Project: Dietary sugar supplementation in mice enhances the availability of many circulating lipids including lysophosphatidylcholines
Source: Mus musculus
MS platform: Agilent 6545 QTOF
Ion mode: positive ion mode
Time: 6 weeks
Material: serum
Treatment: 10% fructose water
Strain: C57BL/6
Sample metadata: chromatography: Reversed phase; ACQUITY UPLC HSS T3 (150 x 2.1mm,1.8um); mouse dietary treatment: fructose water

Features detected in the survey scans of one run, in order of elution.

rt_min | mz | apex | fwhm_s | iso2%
13.07 | 702.2 | 2.0e3 | 6 | -
13.07 | 731.2 | 5.1e2 | 3 | -
13.07 | 723.1 | 4.0e2 | 3 | -
13.07 | 729.2 | 7.9e2 | 5 | -
13.07 | 707.2 | 3.7e2 | 3 | -
13.08 | 704.2 | 1.1e3 | 6 | -
13.08 | 730.2 | 6.3e2 | 4 | -
13.08 | 371.1 | 3.9e2 | 4 | -
13.09 | 703.2 | 1.5e3 | 5 | -
13.10 | 484.4 | 3.6e2 | 7 | -
13.15 | 224.9 | 4.9e2 | 43 | -
13.15 | 760.5 | 4.7e2 | 50 | -
13.17 | 286.9 | 4.1e2 | 30 | -
13.18 | 376.3 | 1.0e3 | 11 | -
13.19 | 254.2 | 1.0e3 | 6 | -
13.20 | 678.7 | 1.3e3 | 3 | -
13.20 | 212.2 | 1.0e3 | 7 | -
13.21 | 619.6 | 2.0e3 | 9 | -
13.21 | 382.4 | 1.3e3 | 5 | -
13.21 | 198.2 | 1.3e3 | 6 | -
13.21 | 170.2 | 1.1e3 | 6 | -
13.21 | 156.1 | 1.1e3 | 6 | -
13.21 | 594.8 | 7.9e2 | 7 | -
13.21 | 296.3 | 6.5e2 | 7 | -
13.22 | 303.3 | 1.3e3 | 5 | -
13.22 | 226.2 | 1.2e3 | 7 | -
13.22 | 184.2 | 1.1e3 | 7 | -
13.22 | 268.3 | 1.1e3 | 7 | -
13.22 | 240.2 | 1.0e3 | 7 | -
13.22 | 792.8 | 3.7e2 | 7 | -
13.22 | 593.6 | 3.4e2 | 5 | -
13.25 | 469.4 | 5.2e2 | 6 | -
13.27 | 464.4 | 6.3e2 | 5 | -
13.27 | 804.5 | 4.7e2 | 74 | -
13.27 | 726.5 | 9.0e2 | 6 | -
13.27 | 647.4 | 4.7e2 | 5 | -
13.28 | 420.3 | 6.5e2 | 13 | -
13.28 | 572.4 | 3.5e2 | 26 | -
13.29 | 625.4 | 1.4e3 | 5 | -
13.29 | 669.4 | 8.2e2 | 7 | -
13.29 | 663.4 | 4.4e2 | 6 | -
13.36 | 660.8 | 5.4e2 | 73 | -
13.41 | 616.5 | 4.1e2 | 30 | -
13.41 | 456.8 | 3.7e2 | 11 | -
13.41 | 752.6 | 4.5e2 | 28 | -
13.45 | 507.4 | 8.6e2 | 22 | -
13.46 | 462.8 | 1.1e3 | 81 | -
13.47 | 682.8 | 4.0e2 | 16 | -
13.48 | 374.9 | 4.0e2 | 19 | -
13.50 | 528.4 | 4.6e2 | 15 | -
13.51 | 892.5 | 3.6e2 | 8 | -
13.54 | 463.4 | 3.4e2 | 4 | -
13.55 | 456.8 | 3.7e2 | 3 | -
13.56 | 441.3 | 2.1e3 | 25 | -
13.58 | 506.4 | 2.1e3 | 23 | -
13.58 | 419.3 | 2.0e3 | 16 | -
13.58 | 520.4 | 7.4e2 | 24 | -
13.63 | 286.9 | 4.1e2 | 18 | -
13.66 | 304.3 | 4.1e2 | 6 | -
13.70 | 751.6 | 5.6e2 | 6 | -
13.71 | 1372.8 | 1.5e3 | 5 | -
13.72 | 1394.8 | 1.5e3 | 6 | -
13.73 | 719.9 | 5.5e2 | 7 | -
13.74 | 579.5 | 1.5e3 | 6 | -
13.74 | 423.3 | 5.7e2 | 5 | -
13.74 | 510.5 | 4.2e2 | 4 | -
13.74 | 720.4 | 4.0e2 | 5 | -
13.75 | 708.6 | 4.0e2 | 8 | -
13.79 | 326.3 | 6.5e2 | 5 | -
13.80 | 482.5 | 5.2e2 | 22 | -
13.80 | 682.8 | 3.9e2 | 12 | -
13.81 | 599.4 | 4.3e2 | 6 | -
13.81 | 224.9 | 4.0e2 | 8 | -
13.82 | 374.9 | 3.4e2 | 12 | -
13.84 | 286.9 | 4.7e2 | 40 | -
13.85 | 442.3 | 3.9e2 | 2 | -
13.88 | 352.4 | 1.2e3 | 7 | -
13.92 | 484.4 | 3.7e2 | 21 | -
13.94 | 892.5 | 3.4e2 | 25 | -
13.99 | 616.5 | 3.9e2 | 32 | -
14.01 | 682.8 | 4.4e2 | 28 | -
14.03 | 304.3 | 4.8e2 | 6 | -
14.05 | 708.5 | 4.1e2 | 4 | -
14.08 | 572.4 | 4.2e2 | 53 | -
14.08 | 304.3 | 3.7e2 | 12 | -
14.09 | 366.4 | 4.8e2 | 6 | -
14.13 | 528.4 | 3.7e2 | 13 | -
14.14 | 675.5 | 3.8e2 | 6 | -
14.17 | 784.5 | 4.2e2 | 4 | -
14.17 | 660.5 | 3.4e2 | 6 | -
14.18 | 828.6 | 2.2e3 | 6 | 28
14.18 | 219.2 | 2.1e3 | 5 | -
14.18 | 344.3 | 1.2e3 | 5 | -
14.18 | 807.5 | 9.4e2 | 6 | -
14.18 | 842.6 | 7.6e2 | 5 | -
14.18 | 807.6 | 5.3e2 | 6 | -
14.19 | 871.6 | 4.0e2 | 3 | -
14.20 | 224.9 | 5.3e2 | 9 | -
14.20 | 825.5 | 5.0e2 | 6 | -
14.21 | 806.5 | 2.0e3 | 6 | -
14.21 | 843.6 | 5.3e2 | 7 | -
14.24 | 848.5 | 4.2e2 | 80 | -
14.24 | 572.9 | 3.9e2 | 9 | -
14.24 | 352.4 | 3.4e2 | 5 | -
14.25 | 284.3 | 3.7e2 | 33 | -
14.28 | 660.7 | 3.5e2 | 11 | -
14.33 | 778.5 | 6.7e2 | 7 | -
14.37 | 440.4 | 4.4e2 | 5 | -
14.38 | 806.6 | 8.7e2 | 8 | -
14.41 | 740.5 | 4.3e2 | 4 | -
14.41 | 807.6 | 4.1e2 | 7 | -
14.41 | 716.4 | 3.7e2 | 6 | -
14.41 | 670.5 | 3.5e2 | 5 | -
14.42 | 701.6 | 2.6e3 | 6 | -
14.44 | 723.5 | 6.2e2 | 5 | -
14.45 | 660.7 | 4.1e2 | 8 | -
14.45 | 660.8 | 3.8e2 | 14 | -
14.48 | 780.6 | 4.3e2 | 6 | -
14.52 | 425.3 | 5.2e2 | 5 | -
14.52 | 440.4 | 3.6e2 | 7 | -
14.54 | 751.6 | 8.2e2 | 7 | -
14.54 | 660.5 | 5.3e2 | 15 | -
14.61 | 638.8 | 3.4e2 | 10 | -
14.62 | 826.5 | 7.8e2 | 7 | -
14.62 | 704.5 | 3.5e2 | 11 | -
14.62 | 854.6 | 1.8e3 | 6 | 18
14.62 | 572.4 | 4.3e2 | 24 | -
14.62 | 760.5 | 3.9e2 | 35 | -
14.63 | 776.2 | 1.6e3 | 5 | -
14.63 | 283.3 | 8.9e2 | 36 | -
14.63 | 286.9 | 4.2e2 | 8 | -
14.63 | 781.2 | 3.5e2 | 3 | -
14.64 | 803.2 | 8.9e2 | 5 | -
14.65 | 805.2 | 7.7e2 | 6 | -
14.65 | 797.2 | 5.8e2 | 5 | -
14.66 | 824.6 | 3.4e2 | 13 | -
14.69 | 284.3 | 3.9e2 | 4 | -
14.70 | 554.4 | 5.7e2 | 5 | -
14.72 | 620.5 | 1.5e3 | 6 | -
14.72 | 805.6 | 9.8e2 | 6 | -
14.72 | 502.4 | 4.8e2 | 5 | -
14.72 | 557.4 | 4.1e2 | 4 | -
14.73 | 191.1 | 7.8e2 | 6 | -
14.73 | 563.4 | 4.9e2 | 6 | -
14.74 | 754.5 | 5.3e2 | 7 | -
14.76 | 904.5 | 5.5e2 | 7 | -
14.77 | 859.5 | 2.1e3 | 5 | 17
14.77 | 501.4 | 1.0e3 | 6 | -
14.77 | 971.5 | 4.1e2 | 4 | -
14.77 | 1057.5 | 4.3e2 | 3 | -
14.77 | 1101.4 | 3.9e2 | 6 | -
14.77 | 1123.4 | 3.8e2 | 3 | -
14.78 | 903.5 | 1.2e3 | 5 | -
14.78 | 1079.5 | 5.3e2 | 6 | -
14.80 | 621.6 | 1.1e3 | 7 | -
14.81 | 362.3 | 2.0e3 | 6 | -
14.81 | 652.5 | 1.4e3 | 6 | -
14.82 | 638.4 | 2.5e3 | 6 | -
14.82 | 701.7 | 1.3e3 | 6 | -
14.82 | 551.3 | 6.2e2 | 6 | -
14.82 | 349.3 | 6.1e2 | 6 | -
14.82 | 389.4 | 6.0e2 | 4 | -
14.83 | 727.7 | 6.9e2 | 4 | -
14.83 | 653.5 | 6.6e2 | 5 | -
14.84 | 731.7 | 9.9e2 | 5 | -
14.84 | 484.4 | 4.6e2 | 35 | -
14.85 | 388.4 | 1.9e3 | 5 | -
14.86 | 616.5 | 4.3e2 | 68 | -
14.87 | 264.9 | 1.1e3 | 11 | -
14.87 | 647.6 | 4.3e2 | 5 | -
14.91 | 660.5 | 4.1e2 | 15 | -
14.92 | 284.3 | 4.1e2 | 26 | -
14.92 | 575.5 | 1.0e3 | 6 | -
14.93 | 469.4 | 1.3e3 | 4 | -
14.93 | 852.6 | 1.1e3 | 5 | -
14.93 | 835.5 | 4.8e2 | 6 | -
14.93 | 328.3 | 3.9e2 | 4 | -
14.94 | 902.6 | 1.6e3 | 6 | -
14.94 | 445.4 | 4.0e2 | 10 | -
14.95 | 536.5 | 2.0e3 | 5 | -
14.95 | 804.6 | 1.4e3 | 7 | -
14.95 | 730.5 | 1.0e3 | 7 | -
14.95 | 857.5 | 1.0e3 | 5 | -
14.95 | 885.6 | 8.0e2 | 6 | -
14.95 | 698.5 | 8.0e2 | 5 | -
14.95 | 435.4 | 6.4e2 | 5 | -
14.95 | 457.3 | 3.7e2 | 3 | -
14.95 | 879.5 | 3.4e2 | 3 | -
14.96 | 625.5 | 1.2e3 | 7 | -
14.96 | 689.6 | 1.3e3 | 7 | -
14.96 | 711.5 | 7.8e2 | 6 | -
14.96 | 653.4 | 7.5e2 | 6 | -
14.96 | 929.5 | 6.3e2 | 6 | -
14.96 | 726.5 | 4.0e2 | 3 | -
14.97 | 907.5 | 1.7e3 | 6 | 22
14.97 | 697.5 | 1.7e3 | 5 | -
14.97 | 805.6 | 7.8e2 | 6 | -
14.97 | 808.6 | 6.6e2 | 9 | -
14.97 | 675.4 | 4.7e2 | 6 | -
14.98 | 754.6 | 9.0e2 | 7 | -
